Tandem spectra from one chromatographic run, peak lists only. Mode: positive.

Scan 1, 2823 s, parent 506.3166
81.070:24, 93.070:27, 105.070:77, 195.091:51, 212.117:60, 219.174:1000, 220.178:163, 288.149:505, 289.153:114, 504.296:23

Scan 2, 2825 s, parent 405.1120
94.065:58, 195.092:73, 212.118:1000, 313.143:75, 341.069:340, 342.073:59, 359.080:532, 360.083:102, 365.134:62, 377.089:74

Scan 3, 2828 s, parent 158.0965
56.965:65, 74.938:259, 76.933:133, 92.948:44, 115.964:1000, 116.961:79, 117.960:560, 133.975:149, 135.970:78, 158.096:446

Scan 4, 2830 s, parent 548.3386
136.087:421, 212.118:446, 213.122:54, 219.174:1000, 220.177:151, 237.113:198, 238.117:25, 330.171:182, 331.179:42, 548.338:93

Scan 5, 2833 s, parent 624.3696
203.142:30, 212.118:390, 213.121:44, 219.174:1000, 220.177:156, 288.150:55, 313.144:252, 314.148:59, 406.202:130, 407.204:38

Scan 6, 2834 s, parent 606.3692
81.070:16, 95.086:16, 105.070:19, 194.116:55, 203.143:18, 212.118:30, 219.174:1000, 220.178:140, 388.201:261, 389.205:74

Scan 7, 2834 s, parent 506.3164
81.070:44, 105.070:53, 109.101:34, 125.096:44, 195.092:40, 212.118:59, 219.174:1000, 220.177:144, 288.149:512, 289.153:93

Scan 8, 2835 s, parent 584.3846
89.060:137, 105.070:47, 203.143:43, 212.118:96, 219.174:1000, 220.178:141, 348.207:281, 349.210:48, 366.217:469, 367.221:110

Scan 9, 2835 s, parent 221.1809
57.071:15, 119.086:11, 121.101:11, 185.092:16, 203.143:137, 204.146:55, 205.159:52, 206.162:11, 219.174:1000, 221.180:57

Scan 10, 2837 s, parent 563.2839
81.070:29, 89.060:51, 93.070:21, 151.032:69, 212.118:38, 219.174:501, 220.178:79, 227.063:1000, 228.066:142, 345.115:58

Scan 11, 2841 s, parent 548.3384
136.087:337, 212.118:409, 213.121:62, 219.174:1000, 220.177:155, 237.113:157, 313.144:33, 330.171:176, 331.156:31, 548.337:82

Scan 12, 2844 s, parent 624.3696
203.143:29, 212.118:414, 213.122:60, 219.174:1000, 220.177:145, 288.149:47, 313.144:276, 314.148:70, 406.202:136, 407.207:42

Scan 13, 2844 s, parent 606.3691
89.060:12, 194.117:58, 195.092:11, 203.143:17, 212.117:11, 219.174:1000, 220.178:143, 388.201:288, 389.204:77, 606.367:14

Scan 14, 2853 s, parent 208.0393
57.071:19, 84.960:1000, 95.086:15, 102.971:86, 115.964:201, 116.962:22, 117.960:99, 125.986:335, 133.975:29, 143.997:132

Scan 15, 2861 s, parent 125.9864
60.958:223, 69.070:66, 72.010:186, 81.015:614, 81.070:49, 83.013:94, 84.960:1000, 90.020:187, 102.970:70, 124.040:50

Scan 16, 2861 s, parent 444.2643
57.071:34, 89.060:68, 90.063:19, 133.086:19, 212.118:445, 213.121:63, 233.153:1000, 234.157:151, 250.180:119, 444.264:173

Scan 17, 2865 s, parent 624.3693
203.142:21, 212.118:414, 213.121:53, 219.174:1000, 220.177:157, 288.149:51, 313.144:232, 314.148:50, 406.202:135, 407.205:37

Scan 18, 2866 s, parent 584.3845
89.060:72, 133.086:37, 212.117:71, 219.174:1000, 220.178:137, 337.205:44, 348.207:285, 349.209:60, 366.217:469, 367.220:133

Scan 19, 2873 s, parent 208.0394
57.071:26, 84.960:1000, 102.971:74, 115.964:216, 116.961:23, 117.960:105, 125.986:320, 133.975:30, 143.997:133, 145.009:17

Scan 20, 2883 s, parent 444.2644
119.049:66, 151.039:66, 212.118:451, 213.121:41, 219.174:100, 233.153:1000, 234.157:157, 250.180:105, 428.269:61, 444.264:206

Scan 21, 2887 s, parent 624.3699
212.118:419, 213.121:44, 219.174:1000, 220.177:150, 288.149:46, 310.216:34, 313.144:366, 314.148:112, 406.203:139, 407.204:34

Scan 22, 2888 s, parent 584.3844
89.060:88, 212.118:63, 219.174:1000, 220.177:160, 348.207:271, 349.211:72, 366.217:546, 367.221:127, 429.178:43, 584.383:41

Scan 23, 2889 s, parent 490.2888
94.065:33, 105.070:23, 119.060:27, 135.080:114, 212.118:1000, 213.121:143, 219.174:64, 220.177:21, 428.138:30, 446.149:19

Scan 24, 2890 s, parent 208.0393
84.960:1000, 102.970:85, 115.964:223, 116.962:23, 117.960:111, 125.986:328, 133.975:30, 135.970:17, 143.997:135, 145.009:17

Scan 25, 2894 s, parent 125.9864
60.958:187, 69.070:56, 72.010:175, 81.015:623, 81.070:48, 83.013:100, 84.960:1000, 90.020:219, 102.971:77, 109.101:41

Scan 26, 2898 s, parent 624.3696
212.118:394, 213.121:63, 219.174:1000, 220.177:158, 288.149:62, 313.144:276, 314.148:76, 406.202:112, 407.204:35, 430.284:22

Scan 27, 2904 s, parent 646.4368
89.060:75, 104.107:30, 133.086:36, 203.142:18, 212.118:25, 219.174:1000, 220.177:134, 428.269:508, 429.273:150, 646.436:170

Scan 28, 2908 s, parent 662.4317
89.060:38, 104.107:43, 212.118:55, 219.174:1000, 220.177:137, 233.153:95, 308.200:58, 339.206:158, 340.210:38, 444.264:113

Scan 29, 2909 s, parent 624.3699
104.107:25, 212.118:413, 213.121:52, 219.174:1000, 220.177:153, 288.149:57, 313.144:258, 314.148:61, 406.202:128, 407.206:34

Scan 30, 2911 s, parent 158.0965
56.965:52, 74.938:263, 76.934:113, 92.948:55, 115.964:1000, 116.961:57, 117.960:555, 133.975:162, 135.970:91, 158.096:432

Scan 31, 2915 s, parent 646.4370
89.060:50, 133.086:19, 203.143:18, 212.118:40, 219.174:1000, 220.178:123, 428.269:540, 429.272:161, 430.286:18, 646.436:168

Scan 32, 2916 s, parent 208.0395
71.050:58, 84.960:1000, 102.971:79, 115.964:252, 116.961:24, 117.960:129, 119.049:23, 125.986:344, 133.975:36, 143.997:133

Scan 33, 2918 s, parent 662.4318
89.060:19, 212.118:35, 219.174:1000, 220.177:140, 233.154:81, 308.201:40, 339.206:156, 340.210:33, 444.264:117, 445.267:43

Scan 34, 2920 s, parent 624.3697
203.143:27, 212.118:399, 213.121:57, 219.174:1000, 220.177:158, 288.149:62, 313.144:228, 314.147:57, 406.202:130, 407.205:41

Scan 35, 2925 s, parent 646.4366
89.060:34, 203.143:19, 212.118:54, 219.174:1000, 220.177:116, 222.102:11, 428.269:486, 429.272:154, 430.283:30, 646.436:157

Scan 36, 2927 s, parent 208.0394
71.050:56, 84.960:1000, 102.970:79, 115.964:238, 116.962:23, 117.960:119, 119.049:24, 125.986:342, 133.975:32, 143.997:142

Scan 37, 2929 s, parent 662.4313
212.118:53, 219.174:1000, 220.177:144, 228.113:38, 233.153:89, 308.200:55, 339.206:121, 340.209:28, 444.263:138, 445.266:33

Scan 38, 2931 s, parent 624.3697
203.143:24, 212.118:443, 213.121:60, 219.174:1000, 220.177:168, 288.149:55, 313.144:236, 314.147:47, 406.202:131, 407.205:38

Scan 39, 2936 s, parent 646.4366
89.060:24, 203.143:20, 212.118:62, 219.174:1000, 220.177:114, 428.269:446, 429.272:141, 430.284:34, 646.436:142

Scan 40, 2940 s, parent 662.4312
89.060:34, 212.118:65, 219.174:1000, 220.177:146, 233.153:91, 308.200:70, 339.206:108, 444.264:169, 445.267:49, 446.278:26

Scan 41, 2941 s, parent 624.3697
203.143:24, 212.118:408, 213.121:43, 219.174:1000, 220.177:151, 288.149:60, 313.144:245, 314.148:53, 406.202:127, 407.206:40

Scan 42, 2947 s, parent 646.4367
89.060:17, 203.143:14, 212.118:86, 219.174:1000, 220.177:97, 428.269:411, 429.272:127, 430.283:41, 646.436:137

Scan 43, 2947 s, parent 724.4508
135.080:174, 212.118:309, 219.174:1000, 220.177:136, 226.123:213, 295.172:82, 344.175:312, 345.183:383, 346.187:107, 430.285:78

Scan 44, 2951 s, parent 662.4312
89.060:34, 212.118:71, 219.174:1000, 220.177:131, 233.153:114, 308.200:68, 339.206:98, 444.264:162, 445.267:69, 446.275:23

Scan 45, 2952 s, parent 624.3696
203.143:27, 212.118:410, 213.121:52, 219.174:1000, 220.177:143, 288.149:60, 313.144:232, 314.147:54, 406.202:138, 407.205:40

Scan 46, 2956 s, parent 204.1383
57.071:170, 113.964:32, 116.053:12, 116.952:11, 121.028:16, 121.958:17, 149.023:1000, 150.027:47, 202.244:26, 204.138:833

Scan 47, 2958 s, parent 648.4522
212.118:175, 213.121:25, 219.174:1000, 220.177:172, 428.269:83, 429.272:49, 430.284:69, 431.287:21, 646.434:17, 648.448:17

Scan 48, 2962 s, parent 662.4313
89.060:30, 133.085:23, 212.118:74, 219.174:1000, 220.177:121, 233.153:98, 308.201:65, 339.207:83, 444.264:160, 445.268:44

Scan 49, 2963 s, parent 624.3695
203.143:22, 212.118:396, 213.121:55, 219.174:1000, 220.177:140, 288.149:55, 313.144:224, 314.147:54, 406.202:127, 407.206:38

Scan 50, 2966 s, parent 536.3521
91.054:62, 95.086:37, 119.049:107, 198.127:172, 219.174:62, 283.169:1000, 284.172:186, 299.061:43, 339.231:205, 340.235:39

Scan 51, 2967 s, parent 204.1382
57.071:199, 113.964:30, 116.053:10, 116.952:11, 121.028:15, 121.957:12, 149.023:1000, 150.027:52, 202.244:18, 204.138:686

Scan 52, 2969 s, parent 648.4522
212.118:187, 213.121:21, 219.174:1000, 220.177:160, 224.117:12, 428.269:39, 429.272:22, 430.284:72, 431.287:23, 648.448:13

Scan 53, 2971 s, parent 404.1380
212.118:515, 219.174:118, 253.074:200, 271.085:94, 279.053:508, 280.057:79, 283.263:609, 284.266:198, 297.064:1000, 298.068:118

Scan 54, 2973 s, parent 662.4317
89.060:44, 212.118:67, 219.174:1000, 220.177:123, 233.153:108, 308.200:85, 339.206:103, 444.264:167, 445.269:60, 446.278:24

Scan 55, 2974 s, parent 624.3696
203.142:26, 212.118:417, 213.121:49, 219.174:1000, 220.177:163, 288.149:59, 313.144:236, 314.147:48, 406.202:125, 407.206:36

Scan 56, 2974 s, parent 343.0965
149.048:123, 197.012:141, 222.991:92, 235.064:156, 253.074:772, 271.085:260, 279.053:671, 280.057:93, 297.064:1000, 298.068:140

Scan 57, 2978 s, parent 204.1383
57.071:183, 113.964:27, 121.028:14, 121.101:10, 121.957:12, 149.023:1000, 150.026:50, 202.244:19, 204.138:696

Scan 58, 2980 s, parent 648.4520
203.143:12, 212.118:198, 213.121:30, 219.174:1000, 220.177:153, 224.117:11, 428.269:19, 430.284:74, 431.288:24, 648.451:15

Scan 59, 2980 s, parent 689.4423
212.118:248, 219.174:1000, 220.177:149, 234.185:629, 235.188:87, 260.164:381, 310.216:91, 335.211:249, 336.214:64, 430.284:57

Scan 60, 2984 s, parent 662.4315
89.060:73, 133.086:33, 212.118:48, 219.174:1000, 220.177:123, 233.153:95, 308.201:65, 339.207:86, 444.264:135, 445.267:46

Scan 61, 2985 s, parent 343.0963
149.048:144, 197.012:109, 235.064:195, 253.074:995, 254.078:120, 271.085:328, 279.053:730, 280.057:107, 297.064:1000, 298.068:154

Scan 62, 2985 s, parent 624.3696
203.143:22, 212.118:388, 213.122:53, 219.174:1000, 220.177:145, 288.149:56, 313.144:233, 314.147:61, 406.202:125, 407.206:36

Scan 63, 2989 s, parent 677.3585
219.174:1000, 220.177:144, 265.108:798, 266.111:122, 277.108:68, 366.134:347, 367.137:107, 458.280:47, 459.191:44, 460.259:64

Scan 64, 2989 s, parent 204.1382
57.071:116, 113.964:14, 121.028:13, 149.023:1000, 150.026:47, 202.244:11, 204.138:387

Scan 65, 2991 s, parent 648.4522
203.143:12, 212.118:204, 213.121:26, 219.174:1000, 220.177:155, 224.118:15, 428.270:12, 430.285:74, 431.288:24, 648.451:12

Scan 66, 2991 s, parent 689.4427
89.060:91, 212.118:268, 219.174:1000, 220.177:136, 234.185:629, 235.188:90, 260.164:345, 261.167:61, 310.216:110, 335.211:249

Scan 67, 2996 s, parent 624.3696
212.118:394, 213.121:50, 219.174:1000, 220.177:163, 288.149:64, 313.144:225, 314.147:51, 406.202:138, 407.204:49, 430.281:21

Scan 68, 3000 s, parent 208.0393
84.960:1000, 102.970:76, 115.964:287, 116.961:26, 117.960:146, 125.986:330, 133.975:40, 135.970:21, 143.997:140, 184.001:20

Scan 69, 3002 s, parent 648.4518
203.143:11, 212.118:202, 213.121:27, 219.174:1000, 220.177:153, 224.118:11, 428.270:11, 430.285:64, 431.288:24, 648.450:13

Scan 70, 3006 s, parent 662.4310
194.117:48, 212.118:38, 219.174:1000, 220.177:126, 233.153:60, 308.201:56, 339.206:66, 388.203:27, 444.264:146, 445.267:46

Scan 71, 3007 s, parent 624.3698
212.118:374, 213.121:60, 219.174:1000, 220.177:145, 288.149:54, 313.144:222, 314.148:49, 406.203:110, 407.206:37, 428.271:41

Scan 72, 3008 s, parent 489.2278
105.070:1000, 106.073:84, 119.049:125, 135.080:36, 212.118:418, 219.174:135, 220.178:37, 270.124:44, 401.166:29, 419.177:35

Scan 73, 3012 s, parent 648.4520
203.143:11, 212.118:191, 213.121:25, 219.174:1000, 220.177:151, 224.118:14, 430.285:73, 431.287:23, 648.451:13

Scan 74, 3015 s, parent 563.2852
81.070:53, 109.101:35, 151.032:253, 219.174:1000, 220.177:179, 227.063:258, 228.067:41, 252.058:129, 345.116:228, 346.120:59

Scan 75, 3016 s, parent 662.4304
194.118:34, 212.118:66, 219.174:1000, 220.177:101, 233.153:114, 308.200:82, 339.206:80, 388.201:27, 444.264:155, 445.266:44

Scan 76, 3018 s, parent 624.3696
212.118:371, 213.121:57, 219.174:1000, 220.178:144, 288.149:54, 313.144:267, 314.148:54, 406.202:113, 407.206:39, 428.269:61

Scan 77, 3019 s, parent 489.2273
81.034:26, 105.070:1000, 106.073:78, 119.049:112, 212.118:114, 219.174:77, 247.925:20, 401.166:18, 419.177:24, 448.082:18

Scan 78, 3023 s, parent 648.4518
203.143:12, 212.118:189, 213.121:24, 219.174:1000, 220.177:151, 224.118:16, 430.285:69, 431.288:22, 648.449:13

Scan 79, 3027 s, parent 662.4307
212.118:52, 219.174:1000, 220.177:125, 233.153:107, 308.200:82, 339.206:146, 340.210:34, 388.201:19, 444.264:118, 445.267:41

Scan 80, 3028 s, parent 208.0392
84.960:1000, 102.970:79, 115.964:302, 116.961:22, 117.960:158, 125.986:340, 133.974:47, 135.970:20, 143.997:131, 184.002:20

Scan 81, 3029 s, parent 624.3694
212.118:383, 213.121:45, 219.174:1000, 220.177:152, 288.149:46, 313.144:248, 314.147:60, 406.202:127, 407.206:39, 428.271:32

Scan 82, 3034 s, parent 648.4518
203.143:11, 212.118:197, 213.121:25, 219.174:1000, 220.177:162, 224.118:16, 428.268:11, 430.285:68, 431.288:24, 648.454:13

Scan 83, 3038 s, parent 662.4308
179.107:21, 212.118:30, 219.174:1000, 220.177:125, 233.153:40, 308.200:27, 339.206:127, 340.209:27, 444.264:148, 445.266:39

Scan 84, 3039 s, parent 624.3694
81.070:24, 212.118:407, 213.121:51, 219.174:1000, 220.177:142, 288.149:64, 313.144:279, 314.147:66, 406.201:124, 407.206:39

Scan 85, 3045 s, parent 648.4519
203.142:10, 212.118:184, 213.122:19, 219.174:1000, 220.177:148, 224.118:14, 428.268:10, 430.285:69, 431.288:22, 648.449:13

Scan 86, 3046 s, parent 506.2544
89.060:31, 105.070:1000, 106.073:89, 119.049:118, 219.174:243, 220.178:37, 249.112:35, 288.149:98, 442.155:48, 460.166:29

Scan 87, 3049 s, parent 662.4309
179.106:26, 212.118:31, 219.174:1000, 220.177:125, 233.153:34, 339.206:44, 444.264:218, 445.267:66, 446.278:22, 662.432:23

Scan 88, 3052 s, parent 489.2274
105.070:1000, 106.073:88, 119.049:113, 212.118:109, 219.174:200, 247.925:99, 249.923:35, 401.166:44, 419.177:88, 448.082:66

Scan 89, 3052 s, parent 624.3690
81.070:36, 212.118:423, 213.122:60, 219.174:1000, 220.177:153, 288.150:70, 313.144:262, 314.148:59, 406.202:143, 545.216:52

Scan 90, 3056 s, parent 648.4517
212.118:178, 213.121:26, 219.174:1000, 220.177:145, 224.118:16, 430.285:67, 431.287:21, 648.452:11

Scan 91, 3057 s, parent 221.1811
203.143:146, 204.146:55, 205.159:27, 219.174:1000, 221.180:53

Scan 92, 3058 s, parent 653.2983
165.091:63, 212.118:159, 213.121:175, 214.125:77, 219.174:641, 220.177:1000, 221.180:600, 222.183:134, 432.290:60, 433.295:47

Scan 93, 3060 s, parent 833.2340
89.060:41, 219.174:860, 220.178:113, 247.926:656, 248.928:49, 249.924:118, 270.941:39, 448.082:1000, 449.085:261, 450.080:238

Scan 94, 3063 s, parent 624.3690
81.070:45, 95.086:46, 144.065:49, 212.118:375, 219.174:1000, 220.178:183, 288.149:55, 313.145:274, 314.146:63, 406.202:118

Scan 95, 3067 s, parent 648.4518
203.143:13, 212.118:191, 213.121:24, 219.174:1000, 220.177:158, 224.118:14, 430.285:69, 431.288:22, 648.453:13

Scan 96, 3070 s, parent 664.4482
106.065:29, 179.106:96, 212.118:66, 219.174:1000, 220.177:194, 295.205:28, 428.269:118, 429.273:51, 444.264:61, 446.279:56

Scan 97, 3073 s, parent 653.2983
165.091:59, 212.118:129, 213.121:175, 214.124:75, 219.174:606, 220.177:1000, 221.180:588, 222.183:143, 432.291:69, 541.173:48

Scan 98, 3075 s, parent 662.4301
179.106:32, 194.117:47, 212.118:39, 219.174:1000, 220.177:123, 233.153:39, 388.201:27, 428.269:50, 444.264:152, 445.266:49

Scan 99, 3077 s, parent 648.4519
203.143:11, 212.118:191, 213.121:24, 219.174:1000, 220.177:146, 224.118:15, 430.285:67, 431.289:24, 648.450:13

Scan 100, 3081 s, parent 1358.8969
203.143:32, 212.118:229, 213.121:31, 219.174:1000, 220.177:149, 224.118:28, 430.285:238, 431.288:82, 648.452:261, 649.455:142

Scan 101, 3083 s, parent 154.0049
72.938:200, 88.005:1000, 89.002:805, 97.010:319, 98.008:252, 100.015:233, 101.012:193, 111.020:230, 113.964:536, 115.964:185

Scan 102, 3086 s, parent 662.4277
179.106:38, 194.117:58, 212.118:44, 219.174:1000, 220.177:131, 233.153:66, 388.203:31, 428.267:28, 444.264:167, 445.267:49

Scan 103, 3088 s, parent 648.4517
212.118:184, 213.121:24, 219.174:1000, 220.177:149, 224.118:19, 430.284:66, 431.288:23, 648.453:12

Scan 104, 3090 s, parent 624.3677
89.060:38, 212.118:419, 213.120:49, 219.174:1000, 220.177:152, 288.148:63, 313.144:292, 314.146:69, 406.202:116, 407.203:48

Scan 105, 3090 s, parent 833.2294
89.060:111, 219.174:738, 220.178:125, 229.916:44, 247.925:667, 248.928:53, 249.924:108, 448.082:1000, 449.085:256, 450.078:173

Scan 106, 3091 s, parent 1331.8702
203.143:26, 212.118:220, 219.174:1000, 220.177:100, 224.118:24, 428.270:15, 430.285:264, 431.288:50, 648.452:312, 649.455:107

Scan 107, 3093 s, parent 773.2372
81.070:16, 93.070:12, 95.086:13, 219.174:46, 267.159:17, 388.082:1000, 389.085:183, 390.080:205, 429.108:32, 448.081:19

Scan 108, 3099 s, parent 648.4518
212.118:189, 213.121:28, 219.174:1000, 220.177:150, 224.118:16, 430.284:71, 431.288:23, 648.453:13

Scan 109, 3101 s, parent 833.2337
89.060:59, 219.174:768, 220.177:98, 247.925:656, 248.929:41, 249.923:106, 270.942:47, 448.082:1000, 449.085:226, 450.080:223

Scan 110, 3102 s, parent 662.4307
179.106:80, 189.127:29, 212.118:94, 219.174:1000, 220.177:156, 233.153:217, 234.157:38, 444.263:259, 445.267:84, 662.431:26

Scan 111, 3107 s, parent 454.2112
89.060:74, 95.086:30, 133.086:32, 219.174:657, 220.177:93, 317.178:1000, 318.182:221, 335.189:155, 336.193:37, 358.206:35

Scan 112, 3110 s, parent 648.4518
203.143:13, 212.118:188, 213.121:22, 219.174:1000, 220.177:149, 224.118:17, 430.285:70, 431.288:26, 648.456:12

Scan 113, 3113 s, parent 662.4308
89.060:30, 179.106:25, 212.118:109, 219.174:1000, 220.177:130, 233.153:260, 234.157:47, 351.206:34, 444.264:246, 445.267:86

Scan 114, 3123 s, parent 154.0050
88.005:1000, 89.002:753, 97.010:328, 98.008:260, 100.015:214, 101.011:195, 111.020:258, 112.018:222, 113.964:387, 115.964:179

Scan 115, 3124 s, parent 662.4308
89.060:30, 212.118:198, 219.174:1000, 220.177:137, 233.153:495, 234.157:75, 250.179:30, 351.206:51, 444.264:289, 445.267:97

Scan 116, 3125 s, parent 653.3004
212.118:165, 213.121:204, 214.124:88, 219.174:648, 220.177:1000, 221.180:546, 222.183:146, 391.069:86, 523.165:186, 579.226:117

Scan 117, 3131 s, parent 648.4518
195.091:16, 212.118:190, 213.121:23, 219.174:1000, 220.177:154, 224.118:13, 428.269:21, 430.284:66, 431.288:23, 648.453:14

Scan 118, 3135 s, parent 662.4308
89.060:33, 212.118:172, 219.174:1000, 220.177:141, 233.153:522, 234.157:84, 250.180:33, 351.205:52, 444.263:252, 445.267:76

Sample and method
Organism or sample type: Nelumbo nucifera
Acquired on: Q Exactive
Study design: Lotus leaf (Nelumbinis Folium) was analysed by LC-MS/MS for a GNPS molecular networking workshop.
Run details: material: leaf; method: Q Exactive
Study: Workshop molecular network
